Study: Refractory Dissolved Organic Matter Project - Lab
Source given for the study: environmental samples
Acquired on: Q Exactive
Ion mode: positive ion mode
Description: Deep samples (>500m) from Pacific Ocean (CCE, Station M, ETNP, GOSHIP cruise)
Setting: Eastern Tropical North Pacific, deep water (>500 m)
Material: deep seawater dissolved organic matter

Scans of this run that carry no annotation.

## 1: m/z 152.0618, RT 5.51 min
152.061; 1000 | 110.059; 15 | 124.075; 11 | 107.959; 8 | 129.019; 7 | 73.045; 7 | 134.061; 7 | 67.975; 7 | 85.873; 6 | 123.905; 6 | 86.118; 6

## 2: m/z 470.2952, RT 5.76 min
215.127; 1000 | 259.153; 142 | 303.181; 108 | 305.941; 55 | 132.922; 54 | 142.147; 53 | 321.003; 53 | 116.865; 51 | 134.882; 48 | 100.051; 48 | 183.026; 46 | 50.907; 44

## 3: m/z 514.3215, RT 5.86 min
215.127; 1000 | 259.153; 191 | 303.180; 179 | 133.085; 64 | 347.206; 51 | 89.059; 45 | 328.989; 41 | 436.468; 33 | 276.229; 32 | 118.938; 32 | 169.974; 32 | 307.119; 29 | 109.991; 29 | 306.798; 29 | 108.987; 29 | 416.224; 29 | 102.937; 28 | 503.331; 28 | 51.920; 25 | 90.107; 25

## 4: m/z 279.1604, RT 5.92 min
149.023; 1000 | 279.159; 511 | 261.112; 297 | 191.923; 273 | 167.820; 272 | 264.280; 257 | 127.123; 242 | 165.181; 237 | 74.046; 233 | 121.037; 228 | 245.003; 225 | 68.983; 216

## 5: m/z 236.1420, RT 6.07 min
236.143; 1000 | 142.122; 469 | 136.052; 343 | 192.055; 94 | 233.037; 74 | 170.076; 51 | 208.116; 50 | 98.952; 46 | 68.949; 41

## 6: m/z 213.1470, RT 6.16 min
213.145; 1000 | 185.095; 19 | 73.082; 11 | 141.182; 11 | 64.031; 8

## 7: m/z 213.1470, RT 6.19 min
213.145; 1000 | 101.951; 16 | 91.883; 16 | 88.079; 15

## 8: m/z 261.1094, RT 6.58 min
261.110; 1000 | 166.847; 13 | 61.911; 12 | 109.972; 12 | 179.206; 11 | 67.052; 10

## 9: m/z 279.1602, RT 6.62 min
149.023; 1000 | 279.157; 629 | 233.116; 341 | 163.835; 300 | 219.057; 253 | 201.854; 241 | 93.127; 241 | 205.018; 239 | 271.749; 225 | 55.060; 216 | 146.008; 208 | 104.055; 207 | 87.124; 205

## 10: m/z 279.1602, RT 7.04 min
149.023; 1000 | 279.157; 746 | 163.980; 246 | 251.108; 211 | 160.881; 202 | 78.923; 201 | 77.911; 200

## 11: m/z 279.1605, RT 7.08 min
149.023; 1000 | 279.160; 529 | 251.108; 229 | 219.138; 214 | 219.120; 198 | 64.002; 191 | 211.061; 188 | 217.982; 181 | 240.189; 180 | 170.928; 178 | 156.026; 158

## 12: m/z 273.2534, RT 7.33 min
133.873; 1000 | 255.137; 975 | 210.039; 914 | 50.924; 873 | 68.900; 859 | 152.996; 843 | 55.007; 722

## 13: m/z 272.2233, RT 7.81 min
254.211; 1000 | 208.205; 149 | 209.190; 99 | 191.178; 95 | 226.215; 80 | 236.199; 56 | 152.143; 49 | 138.127; 29 | 121.100; 29 | 135.873; 27 | 207.060; 26 | 95.085; 26 | 195.783; 26 | 125.132; 24 | 140.029; 23 | 90.022; 23

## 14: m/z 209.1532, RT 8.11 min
209.152; 1000 | 181.097; 100 | 149.096; 40 | 70.065; 20 | 55.008; 17

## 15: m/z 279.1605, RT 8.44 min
149.023; 1000 | 279.159; 411 | 219.057; 172 | 277.343; 162 | 66.881; 144 | 140.999; 143

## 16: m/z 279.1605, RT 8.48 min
149.023; 1000 | 279.157; 557 | 133.064; 301 | 163.112; 281 | 261.148; 198 | 261.185; 197 | 219.057; 177 | 249.015; 165

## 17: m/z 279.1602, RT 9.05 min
149.024; 1000 | 167.957; 401 | 116.063; 347 | 204.044; 319 | 96.005; 309 | 97.116; 307 | 129.871; 297 | 60.087; 289 | 183.927; 284 | 86.083; 282 | 228.780; 280 | 86.058; 269 | 79.041; 268 | 82.976; 263 | 51.935; 248 | 79.893; 248

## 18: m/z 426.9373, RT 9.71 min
426.937; 1000 | 65.068; 85 | 254.067; 57 | 98.040; 54 | 398.131; 53 | 255.964; 52 | 391.301; 52 | 395.851; 51 | 66.051; 49 | 361.917; 47 | 61.965; 45

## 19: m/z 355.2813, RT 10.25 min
355.281; 1000 | 355.246; 144

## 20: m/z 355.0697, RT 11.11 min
91.057; 1000 | 355.069; 758 | 285.009; 708 | 303.019; 435 | 268.977; 317 | 286.988; 270 | 114.073; 214 | 73.046; 76 | 304.999; 58 | 109.067; 37 | 339.037; 30 | 93.036; 27

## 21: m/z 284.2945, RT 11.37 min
284.296; 1000 | 269.132; 18 | 255.118; 8

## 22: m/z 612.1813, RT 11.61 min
357.067; 1000 | 355.069; 608 | 239.094; 589 | 91.057; 437 | 356.070; 406 | 299.061; 392 | 301.058; 320 | 167.055; 280 | 241.091; 273 | 375.077; 205 | 420.992; 194 | 240.095; 178 | 285.008; 176 | 300.062; 171 | 287.010; 142 | 114.073; 136 | 303.019; 126 | 373.078; 118 | 221.084; 95 | 286.009; 94 | 305.018; 93 | 149.044; 91

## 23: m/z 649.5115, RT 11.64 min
491.380; 1000 | 447.355; 842 | 307.199; 767 | 475.349; 601 | 335.230; 519 | 291.204; 298 | 507.374; 232 | 419.323; 222 | 363.261; 167 | 431.359; 154 | 377.277; 142 | 405.308; 133 | 459.354; 131 | 349.245; 131 | 321.213; 114 | 463.387; 104 | 264.192; 101 | 220.167; 101 | 391.292; 93 | 461.371; 90 | 489.365; 87 | 250.178; 72

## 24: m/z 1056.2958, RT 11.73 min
299.061; 1000 | 239.095; 891 | 359.028; 540 | 355.069; 529 | 167.055; 521 | 225.042; 394 | 300.061; 294 | 91.057; 260 | 356.070; 252 | 361.027; 219 | 357.067; 210 | 301.059; 195 | 360.032; 183 | 240.094; 162 | 149.044; 150 | 221.083; 135 | 344.979; 130 | 373.080; 130 | 281.051; 120 | 285.009; 119 | 303.020; 115 | 227.022; 114

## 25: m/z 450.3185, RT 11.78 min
450.319; 1000 | 360.324; 948 | 358.307; 179 | 404.314; 70

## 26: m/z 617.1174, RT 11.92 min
617.116; 1000 | 385.182; 94 | 117.101; 65 | 116.117; 63 | 76.983; 61 | 212.869; 58 | 215.089; 58 | 154.845; 57 | 251.994; 57 | 67.891; 55 | 113.994; 54 | 82.906; 54 | 84.069; 53 | 147.181; 52 | 369.761; 52

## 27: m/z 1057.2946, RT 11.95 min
239.094; 1000 | 299.061; 940 | 167.055; 769 | 359.027; 679 | 355.069; 528 | 360.028; 506 | 300.061; 496 | 225.043; 474 | 361.025; 425 | 240.095; 409 | 301.059; 385 | 356.072; 343 | 91.057; 331 | 357.065; 298 | 241.092; 216 | 149.044; 209 | 303.019; 207 | 226.042; 186 | 344.978; 161 | 285.009; 146 | 221.084; 140 | 415.037; 135

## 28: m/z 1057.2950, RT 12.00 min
299.061; 1000 | 239.094; 972 | 167.055; 610 | 359.028; 563 | 300.062; 494 | 301.059; 474 | 360.027; 439 | 240.095; 429 | 225.042; 407 | 361.027; 398 | 355.069; 384 | 356.068; 380 | 357.066; 312 | 91.057; 286 | 226.043; 224 | 149.044; 182 | 241.094; 181 | 373.083; 172 | 168.055; 162 | 221.084; 151 | 285.009; 142 | 416.036; 138

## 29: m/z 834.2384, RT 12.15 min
299.061; 1000 | 239.094; 842 | 355.069; 735 | 357.066; 608 | 167.055; 564 | 359.027; 415 | 301.058; 411 | 356.069; 394 | 300.061; 358 | 91.057; 270 | 361.025; 268 | 225.042; 263 | 240.095; 238 | 360.028; 221 | 241.091; 194 | 285.008; 188 | 149.044; 171 | 373.078; 162 | 303.019; 137 | 221.083; 132 | 344.974; 129 | 415.035; 125

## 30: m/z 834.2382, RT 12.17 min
299.061; 1000 | 239.094; 893 | 355.069; 853 | 357.066; 572 | 167.055; 542 | 359.027; 437 | 301.058; 434 | 356.070; 426 | 300.061; 398 | 361.025; 279 | 91.057; 271 | 225.042; 262 | 240.095; 219 | 241.091; 217 | 360.028; 216 | 285.008; 205 | 149.044; 175 | 373.079; 164 | 344.974; 149 | 303.019; 134 | 417.035; 123 | 221.083; 116

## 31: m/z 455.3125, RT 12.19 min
315.156; 1000 | 329.174; 378 | 141.127; 263 | 329.137; 181 | 171.005; 164 | 189.016; 141 | 230.022; 78 | 153.107; 61 | 357.167; 59 | 337.140; 59 | 125.881; 54 | 208.990; 52 | 76.944; 52 | 127.125; 51 | 214.998; 50 | 60.925; 50 | 105.941; 49 | 89.100; 48 | 68.005; 46

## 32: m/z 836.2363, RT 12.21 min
301.058; 1000 | 357.066; 985 | 299.061; 895 | 239.094; 822 | 167.055; 773 | 361.025; 612 | 300.061; 596 | 241.091; 512 | 355.068; 468 | 356.069; 461 | 240.094; 457 | 91.057; 428 | 358.067; 351 | 360.026; 305 | 359.028; 297 | 225.042; 261 | 362.026; 240 | 302.057; 239 | 359.066; 235 | 375.078; 224 | 169.051; 220 | 285.009; 174

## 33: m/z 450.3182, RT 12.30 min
450.318; 1000 | 360.322; 1000 | 358.307; 191 | 404.311; 96 | 376.319; 29

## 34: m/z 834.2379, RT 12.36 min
299.060; 1000 | 239.094; 717 | 355.068; 697 | 167.055; 467 | 359.025; 440 | 357.068; 380 | 300.061; 363 | 356.070; 312 | 301.057; 272 | 225.042; 264 | 361.023; 240 | 360.027; 195 | 240.093; 192 | 91.057; 180 | 344.977; 180 | 241.093; 137 | 285.010; 137 | 221.084; 122 | 303.020; 117 | 268.976; 109 | 375.079; 109 | 373.078; 104

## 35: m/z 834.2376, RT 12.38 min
299.061; 1000 | 239.094; 882 | 355.069; 848 | 167.055; 589 | 357.067; 559 | 356.070; 458 | 359.027; 408 | 301.058; 405 | 300.061; 392 | 225.042; 305 | 91.057; 283 | 240.095; 243 | 361.025; 227 | 360.028; 203 | 373.080; 186 | 285.009; 177 | 149.044; 176 | 241.091; 172 | 344.974; 146 | 375.077; 116 | 415.035; 108 | 221.084; 107

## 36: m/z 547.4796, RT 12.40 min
547.478; 1000 | 309.325; 306 | 281.294; 289 | 515.452; 54 | 152.024; 16 | 443.174; 16 | 68.006; 15 | 331.211; 15 | 88.985; 15 | 483.138; 15 | 327.946; 15 | 263.214; 14 | 448.121; 14 | 399.300; 14 | 71.914; 14 | 395.903; 14 | 120.928; 13

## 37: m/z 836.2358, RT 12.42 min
301.058; 1000 | 357.066; 995 | 299.061; 907 | 239.094; 904 | 167.055; 843 | 300.061; 663 | 355.069; 602 | 241.091; 562 | 356.069; 523 | 361.024; 492 | 240.095; 452 | 91.057; 449 | 358.067; 360 | 359.030; 324 | 302.059; 318 | 225.042; 312 | 360.027; 284 | 375.078; 248 | 359.069; 247 | 149.044; 233 | 168.055; 213 | 346.970; 205

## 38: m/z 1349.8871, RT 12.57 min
686.436; 1000 | 687.440; 565 | 685.433; 555 | 727.470; 60 | 726.465; 45 | 728.474; 38 | 844.122; 30 | 1063.900; 29 | 1317.253; 29 | 250.298; 29 | 727.031; 28 | 367.170; 28 | 72.023; 28 | 781.287; 27 | 238.180; 27 | 703.471; 27 | 290.044; 26 | 114.880; 26 | 54.979; 25 | 577.265; 25 | 152.849; 25 | 113.074; 24

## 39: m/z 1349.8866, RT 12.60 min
686.436; 1000 | 687.440; 507 | 685.432; 482 | 727.475; 56 | 503.250; 40 | 196.021; 36 | 90.040; 35 | 577.981; 33 | 387.226; 33 | 225.063; 32 | 162.985; 31 | 140.836; 31 | 184.905; 31 | 519.716; 31 | 119.886; 30 | 268.980; 29 | 110.933; 29 | 75.096; 29

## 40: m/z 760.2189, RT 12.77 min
299.061; 1000 | 167.055; 622 | 301.058; 491 | 359.028; 479 | 361.025; 421 | 239.094; 416 | 91.057; 346 | 300.062; 321 | 360.027; 240 | 225.042; 194 | 149.044; 164 | 357.066; 150 | 346.975; 148 | 355.068; 144 | 344.975; 143 | 417.032; 135 | 241.092; 115 | 281.050; 103 | 240.094; 99 | 168.056; 92 | 415.037; 87 | 114.072; 81

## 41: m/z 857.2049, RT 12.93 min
857.203; 1000 | 560.477; 74 | 562.488; 37 | 559.469; 34 | 599.504; 34 | 600.502; 31 | 846.725; 25 | 180.846; 24 | 400.702; 24 | 299.161; 24 | 369.367; 23 | 292.266; 23 | 256.096; 23 | 568.403; 22 | 381.437; 21 | 72.881; 21 | 406.199; 21 | 169.969; 21 | 515.063; 20 | 54.891; 20 | 62.998; 19

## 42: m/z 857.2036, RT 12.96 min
857.202; 1000 | 600.505; 77 | 560.474; 68 | 559.471; 49 | 599.508; 32 | 222.781; 26 | 180.054; 26 | 574.755; 25 | 275.086; 24 | 110.863; 23 | 140.060; 22 | 130.031; 22 | 601.511; 21 | 54.904; 21 | 234.017; 20

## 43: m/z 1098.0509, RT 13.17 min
560.518; 1000 | 559.516; 505 | 561.524; 466 | 810.258; 110 | 190.872; 102 | 198.931; 84 | 1064.525; 84 | 276.781; 81 | 52.971; 81 | 848.771; 76 | 74.897; 73 | 449.710; 71 | 319.797; 70 | 134.083; 70 | 98.136; 67 | 837.239; 67 | 76.947; 67 | 278.103; 62 | 103.046; 62

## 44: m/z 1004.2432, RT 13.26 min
1004.236; 1000 | 404.989; 194 | 281.259; 151 | 152.024; 146 | 415.941; 137 | 66.947; 135 | 165.008; 135 | 864.245; 134 | 188.919; 132 | 657.995; 131 | 395.312; 128 | 888.585; 122 | 122.911; 122 | 521.886; 121 | 415.187; 119 | 141.045; 116 | 54.895; 113 | 349.353; 113 | 321.255; 111 | 50.996; 109 | 93.998; 106 | 73.885; 103

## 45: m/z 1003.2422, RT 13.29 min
1003.242; 1000 | 603.758; 106 | 329.201; 94 | 925.510; 93 | 518.138; 91 | 184.966; 89 | 125.875; 85 | 142.048; 78 | 62.929; 76 | 58.054; 74 | 106.135; 72 | 55.967; 66

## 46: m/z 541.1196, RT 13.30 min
541.119; 1000 | 256.264; 38 | 311.294; 33 | 283.283; 33 | 284.288; 30 | 337.139; 30 | 84.063; 16 | 230.092; 14 | 86.073; 13 | 526.093; 13 | 65.887; 13 | 110.848; 12 | 367.667; 12 | 204.801; 12 | 456.805; 12 | 436.470; 12 | 214.760; 12 | 75.088; 11 | 73.893; 11 | 357.176; 11 | 258.807; 11 | 62.036; 10

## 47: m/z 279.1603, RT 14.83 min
149.023; 1000 | 279.158; 328 | 233.152; 143 | 145.101; 133 | 132.075; 124 | 161.150; 119 | 177.920; 114 | 119.879; 113 | 255.733; 113 | 55.980; 110 | 117.926; 100

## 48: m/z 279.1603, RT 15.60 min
149.023; 1000 | 119.885; 387 | 167.033; 314 | 157.103; 279 | 205.086; 265 | 163.828; 259 | 161.073; 246

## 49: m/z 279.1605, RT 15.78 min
149.022; 1000 | 167.034; 313 | 233.115; 298 | 187.112; 296 | 84.989; 258 | 279.162; 240 | 261.111; 194 | 245.946; 188 | 64.920; 164 | 214.195; 163 | 129.137; 163 | 235.877; 160 | 50.944; 140

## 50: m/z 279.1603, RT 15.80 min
149.023; 1000 | 167.033; 359 | 204.043; 271 | 279.160; 267 | 261.149; 258 | 93.877; 177 | 233.117; 175 | 219.102; 170 | 170.996; 161 | 215.106; 160 | 127.981; 142 | 181.846; 141
